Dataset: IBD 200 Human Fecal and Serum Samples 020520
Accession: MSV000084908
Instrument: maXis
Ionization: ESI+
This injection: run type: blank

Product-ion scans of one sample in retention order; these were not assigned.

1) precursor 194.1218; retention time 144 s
MZ|height
77.040|12
79.056|13
89.040|9
95.053|7
107.050|100
108.055|20
135.044|26
174.972|6

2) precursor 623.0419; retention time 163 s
MZ|height
289.946|5
331.955|8
351.960|7
393.970|24
413.977|12
415.972|14
455.988|17
457.982|6
475.995|21
477.990|38
478.992|5
494.003|4
540.005|100
541.011|11
558.017|31

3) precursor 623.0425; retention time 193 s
MZ|height
331.955|12
351.962|7
393.970|21
395.964|4
413.977|10
415.972|16
455.987|15
457.982|6
475.993|17
477.989|42
540.006|100
541.006|10
558.015|33

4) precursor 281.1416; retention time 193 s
MZ|height
65.039|7
80.050|4
82.065|2
92.050|60
93.055|5
95.062|7
96.067|3
107.060|7
108.045|65
109.049|6
110.061|2
122.072|9
123.078|4
124.088|100
125.072|3
125.090|7
156.012|19
157.015|3
186.034|22
204.044|12
213.114|17
214.117|4
279.090|2

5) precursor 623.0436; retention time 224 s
MZ|height
331.954|8
393.973|17
413.978|9
415.975|12
455.985|14
457.985|5
475.997|18
477.989|41
540.006|100
541.009|7
558.017|30

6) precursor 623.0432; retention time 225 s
MZ|height
269.940|6
289.947|6
331.955|8
351.960|8
353.957|5
393.971|17
413.976|11
415.975|16
455.988|19
457.986|7
475.996|14
477.989|37
540.006|100
541.009|12
558.016|29
559.018|6

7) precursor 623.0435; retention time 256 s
MZ|height
125.992|4
269.939|5
289.945|8
311.953|4
331.954|11
351.959|6
353.957|4
393.970|16
395.969|5
413.978|11
415.972|13
455.988|14
457.983|8
475.996|22
477.990|33
478.993|4
540.006|100
541.010|13
558.018|34
559.023|5

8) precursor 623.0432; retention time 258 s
MZ|height
289.943|4
290.928|6
331.955|9
351.961|11
393.970|16
413.978|11
415.975|11
455.987|17
475.993|21
477.989|38
478.985|6
540.007|100
541.006|14
558.016|31

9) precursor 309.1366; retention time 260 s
MZ|height
92.050|16
108.045|33
127.050|2
141.055|2
154.061|3
155.069|7
156.012|54
156.077|100
157.081|3
173.059|5
218.024|17
230.080|4
245.104|17

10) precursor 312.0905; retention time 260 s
MZ|height
92.050|22
108.045|35
109.048|3
127.051|3
154.062|6
155.069|7
156.012|52
156.077|100
157.015|5
157.080|10
173.059|5
218.024|13
230.082|4
245.105|19
246.108|3

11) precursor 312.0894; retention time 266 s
MZ|height
92.050|23
93.052|3
108.046|37
123.041|2
125.057|2
127.049|2
154.062|8
155.067|7
156.012|53
156.077|100
157.012|5
157.080|14
158.009|4
173.063|3
218.024|15
219.027|3
230.081|5
245.104|16
246.110|4

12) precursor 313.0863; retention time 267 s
MZ|height
79.017|3
92.050|20
93.058|3
108.045|49
109.047|7
109.105|3
123.042|5
127.049|3
137.058|2
141.052|5
154.062|9
155.067|12
156.012|47
156.077|100
157.014|9
157.081|7
158.051|2
158.075|2
173.058|3
181.087|4
218.024|18
230.081|5
237.112|4
244.182|2
245.104|22
311.081|40
311.151|3
313.083|3

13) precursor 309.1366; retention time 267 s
MZ|height
92.050|32
93.056|5
108.046|45
121.062|3
123.043|9
127.050|3
137.008|4
137.060|3
149.097|3
154.062|11
155.069|7
156.012|59
156.077|100
156.147|4
157.081|7
173.059|7
177.086|3
181.087|3
218.022|19
230.079|8
237.112|3
245.104|27
246.106|3
307.152|4

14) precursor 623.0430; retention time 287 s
MZ|height
289.947|5
292.926|5
331.954|8
351.961|8
353.954|4
393.972|21
413.980|11
415.974|12
455.988|23
457.981|5
475.994|16
477.989|40
478.983|5
540.007|100
541.010|11
558.018|39
559.019|4

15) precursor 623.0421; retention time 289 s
MZ|height
269.935|5
289.945|6
291.940|6
331.952|11
351.960|6
393.971|22
413.977|8
415.970|15
455.990|16
457.986|6
475.994|20
477.990|36
478.987|8
540.006|100
541.010|14
558.017|35

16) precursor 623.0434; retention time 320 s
MZ|height
331.955|9
351.962|5
393.970|16
413.979|11
415.969|11
455.986|14
457.987|6
475.992|15
477.989|33
540.007|100
541.009|7
558.017|32

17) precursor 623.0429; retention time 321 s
MZ|height
289.943|5
331.955|10
351.960|7
353.958|5
393.970|15
413.978|10
415.972|12
455.989|19
457.978|4
475.995|19
477.989|42
478.990|4
540.007|100
541.008|15
558.015|33

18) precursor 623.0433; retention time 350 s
MZ|height
289.947|5
331.954|6
333.953|6
351.960|8
393.972|17
413.977|12
415.972|11
455.989|19
457.985|6
475.995|22
477.989|32
478.994|4
540.006|100
541.006|12
558.018|29

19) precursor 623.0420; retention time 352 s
MZ|height
290.926|5
331.954|11
351.958|5
353.958|5
393.972|13
413.977|9
415.971|11
455.991|15
457.984|5
475.996|18
477.988|34
478.984|5
540.007|100
541.007|11
558.017|30
559.022|4

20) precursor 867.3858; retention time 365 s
MZ|height
123.045|3
137.059|3
239.033|2
437.192|24
438.200|3
453.168|100
454.170|19
455.166|10
455.227|3
457.203|6

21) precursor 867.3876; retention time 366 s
MZ|height
137.061|4
327.152|4
437.193|26
438.196|8
453.167|100
454.172|16
455.169|6
457.199|9

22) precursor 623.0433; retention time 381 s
MZ|height
186.966|5
289.941|6
331.953|11
333.947|6
351.960|6
393.971|19
413.978|13
415.974|12
416.965|5
455.989|26
457.986|8
475.995|22
477.990|49
540.006|100
541.008|15
558.017|39
559.021|5

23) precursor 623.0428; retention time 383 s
MZ|height
289.946|6
290.927|4
291.941|4
331.953|5
351.964|8
352.949|4
393.973|13
413.974|8
415.975|9
455.987|13
457.986|6
475.993|13
477.988|38
540.006|100
541.008|15
558.019|27

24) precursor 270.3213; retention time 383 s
MZ|height
85.102|10
95.085|8
102.128|14
107.084|8
123.080|6
184.206|25
186.222|100
187.224|12
188.232|6

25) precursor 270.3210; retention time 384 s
MZ|height
102.129|15
114.126|5
157.016|5
184.207|17
186.223|100
187.224|5

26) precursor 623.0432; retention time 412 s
MZ|height
331.952|12
351.961|8
353.956|7
393.971|15
413.978|17
415.973|17
455.987|14
475.993|26
477.990|47
540.007|100
541.006|9
558.016|40
559.024|5

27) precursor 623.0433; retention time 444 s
MZ|height
269.940|5
289.943|5
290.926|5
311.950|7
331.955|10
351.954|5
393.971|18
413.977|11
415.974|17
455.986|23
457.984|5
475.995|17
477.991|45
540.004|100
541.008|12
558.017|34

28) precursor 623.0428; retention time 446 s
MZ|height
289.944|6
290.931|5
329.957|6
331.955|9
351.960|6
353.956|4
393.971|20
413.975|13
415.971|6
455.990|17
457.991|5
475.997|20
477.990|39
478.993|7
540.007|100
541.008|12
558.017|32
559.012|5

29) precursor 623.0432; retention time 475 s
MZ|height
289.942|6
290.935|4
291.939|4
331.952|7
351.961|6
373.969|4
393.970|24
413.980|10
415.971|16
455.988|15
457.983|7
475.991|14
477.990|38
478.989|5
540.005|100
541.009|13
558.018|29
559.019|4

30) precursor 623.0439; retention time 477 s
MZ|height
125.991|4
289.943|6
290.933|4
331.958|10
351.963|7
393.972|17
395.961|7
413.980|14
415.975|13
455.988|15
457.989|4
475.998|22
477.990|36
478.995|6
540.006|100
541.008|13
558.018|31

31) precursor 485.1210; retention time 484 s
MZ|height
109.103|60
123.041|85
181.082|63
226.953|56
237.112|55
267.122|57
288.922|58
293.143|59
335.188|52
351.173|64
483.254|100

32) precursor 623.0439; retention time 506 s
MZ|height
123.044|6
197.078|4
289.939|4
291.938|6
331.956|12
351.961|5
353.959|5
393.972|23
413.974|11
415.971|14
416.961|6
455.991|19
457.981|9
475.995|24
477.988|38
540.007|100
541.012|14
558.015|35
602.011|5

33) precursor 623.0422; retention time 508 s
MZ|height
269.936|6
289.945|6
331.957|7
333.947|4
351.958|4
393.970|14
413.977|10
415.974|15
455.986|12
475.992|14
477.990|35
478.999|4
540.007|100
541.010|13
558.016|35

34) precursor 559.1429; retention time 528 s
MZ|height
158.962|32
193.119|46
200.953|49
216.925|100
226.955|74
297.131|58
367.175|34
501.389|40
556.287|34
557.272|54

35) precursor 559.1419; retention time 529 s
MZ|height
80.948|55
90.979|83
123.041|100
123.079|36
137.056|63
158.965|77
181.089|39
213.032|34
216.929|54
226.950|48
307.111|45
309.163|43
557.409|35

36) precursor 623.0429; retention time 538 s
MZ|height
125.993|6
291.938|4
331.955|6
351.960|6
354.946|6
393.974|18
395.969|5
413.978|16
415.973|14
416.962|4
455.989|12
457.982|12
475.996|24
477.989|32
540.006|100
541.009|13
558.019|34
559.010|7

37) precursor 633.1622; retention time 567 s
MZ|height
90.977|49
123.041|31
151.075|55
153.056|37
195.101|32
209.080|30
216.929|54
226.954|100
235.127|40
251.124|33
279.156|40
336.929|38
357.075|47
362.857|38
631.487|32

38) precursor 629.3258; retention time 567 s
MZ|height
73.047|29
123.041|21
149.043|20
158.962|25
181.083|25
184.888|31
209.082|47
226.949|36
237.110|36
239.091|21
267.997|46
281.054|20
285.013|25
286.887|20
297.130|23
299.056|29
309.155|22
341.016|23
347.178|21
355.074|100
371.101|30
411.163|22
446.741|22
475.312|25
627.325|21

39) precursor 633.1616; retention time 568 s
MZ|height
90.977|40
123.041|80
158.965|50
181.088|46
193.085|53
200.954|43
226.951|100
242.857|30
293.130|29
294.860|35
631.432|47
631.484|48

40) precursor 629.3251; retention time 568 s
MZ|height
123.042|100
124.042|37
165.090|34
223.067|66
237.109|49
277.138|30
284.811|37
295.158|47
299.062|33
307.147|53
355.073|82
355.202|35
360.024|37
371.104|54
392.302|32
499.429|34
556.455|30
569.310|32

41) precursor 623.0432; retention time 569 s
MZ|height
123.040|5
181.083|5
311.948|7
331.953|10
351.963|7
353.950|6
373.966|10
393.976|19
413.979|9
414.974|7
415.974|17
455.985|15
475.995|27
477.991|28
478.994|7
540.008|100
541.008|11
558.016|31
559.022|5

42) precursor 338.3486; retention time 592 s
MZ|height
67.055|26
69.071|79
71.087|26
79.055|33
81.070|56
83.050|15
83.087|100
86.060|30
91.056|20
93.071|62
95.086|80
97.066|39
97.102|58
100.077|60
107.086|51
109.102|45
111.080|46
111.117|15
114.092|43
121.101|58
123.118|22
125.096|22
128.107|15
135.117|51
139.111|16
149.131|24
163.147|15
303.309|14

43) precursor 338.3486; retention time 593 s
MZ|height
67.055|23
69.071|86
71.087|20
79.055|26
81.071|47
83.086|100
85.102|12
86.061|24
86.098|11
91.055|16
93.070|59
95.086|74
97.066|52
97.102|76
100.076|40
107.086|46
109.102|38
111.081|40
111.117|25
114.092|33
121.102|44
123.117|17
125.097|24
128.107|15
135.118|52
139.112|13
149.133|27
163.149|14

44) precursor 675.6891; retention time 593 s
MZ|height
95.085|4
97.102|6
109.102|3
111.116|5
114.092|4
121.101|4
125.097|3
125.132|3
128.108|6
135.117|5
139.114|4
142.123|4
149.133|5
156.139|4
163.147|3
184.172|3
198.186|4
212.202|5
226.216|4
240.236|4
254.247|5
268.266|6
303.304|14
304.308|3
321.316|25
322.319|6
338.342|100
339.345|26

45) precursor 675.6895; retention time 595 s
MZ|height
81.070|3
83.086|6
95.087|4
97.102|4
100.077|4
109.102|3
111.117|8
114.092|6
121.101|5
125.096|3
128.107|4
135.118|3
139.114|2
142.122|6
149.135|3
156.139|4
163.149|4
212.201|3
226.217|3
254.248|2
268.266|3
282.281|3
303.306|12
304.308|3
321.316|21
322.321|6
338.342|100
339.345|27

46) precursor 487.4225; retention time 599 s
MZ|height
90.977|100
123.041|32
125.021|26
137.059|22
158.965|98
163.077|25
200.947|23
209.078|37
216.916|25
226.950|21
242.850|28
249.118|23
253.133|20
375.256|27
485.394|35

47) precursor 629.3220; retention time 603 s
MZ|height
90.978|8
123.043|33
137.058|8
158.966|21
181.084|11
193.085|7
195.099|11
197.078|13
200.952|11
209.078|10
211.095|8
216.923|14
218.922|8
226.952|36
237.111|12
251.126|12
253.104|10
293.137|9
295.118|6
295.154|14
307.151|7
311.145|9
327.145|7
622.030|100
623.034|27
624.038|10
627.312|8
629.323|9

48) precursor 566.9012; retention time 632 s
MZ|height
123.041|10
124.048|8
158.964|11
165.053|9
181.090|12
191.027|6
191.064|6
193.084|8
211.090|9
216.925|7
218.920|6
223.097|9
226.952|100
227.956|7
237.113|19
238.110|7
249.149|10
251.123|12
261.112|9
279.122|8
283.117|9
285.134|6
293.177|9
295.150|13
362.927|22
430.919|8
564.316|6
565.318|14

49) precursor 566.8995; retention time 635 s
MZ|height
90.977|12
123.041|11
158.965|12
179.068|14
195.066|7
197.082|6
200.950|9
211.090|6
216.923|7
226.952|100
237.114|8
237.145|6
249.112|11
251.124|11
253.103|10
277.148|8
295.152|8
305.122|7
309.131|11
320.200|7
323.149|7
362.929|14
479.270|8
499.248|7
565.219|7
565.266|12
565.307|11
565.343|16

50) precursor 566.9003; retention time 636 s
MZ|height
123.043|6
137.055|9
158.966|18
179.103|7
193.084|11
197.082|9
210.085|9
223.097|10
226.954|100
237.113|11
238.110|7
253.107|9
255.129|6
267.122|7
277.145|6
279.119|7
293.136|6
293.177|8
311.138|8
320.869|8
323.128|7
337.170|10
351.179|8
362.925|8
363.139|7
377.156|5
565.266|8
565.292|13

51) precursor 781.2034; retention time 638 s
MZ|height
132.987|51
137.058|64
195.094|42
197.081|43
200.952|58
205.046|44
211.095|56
216.919|76
221.118|47
226.954|100
249.104|48
275.103|44
285.009|43
295.156|62
320.859|51
341.155|64
343.157|54
351.171|43
385.079|50
397.181|44
409.212|51
410.860|43
437.038|70
437.211|45
472.892|44
510.773|50
777.593|49
779.327|55
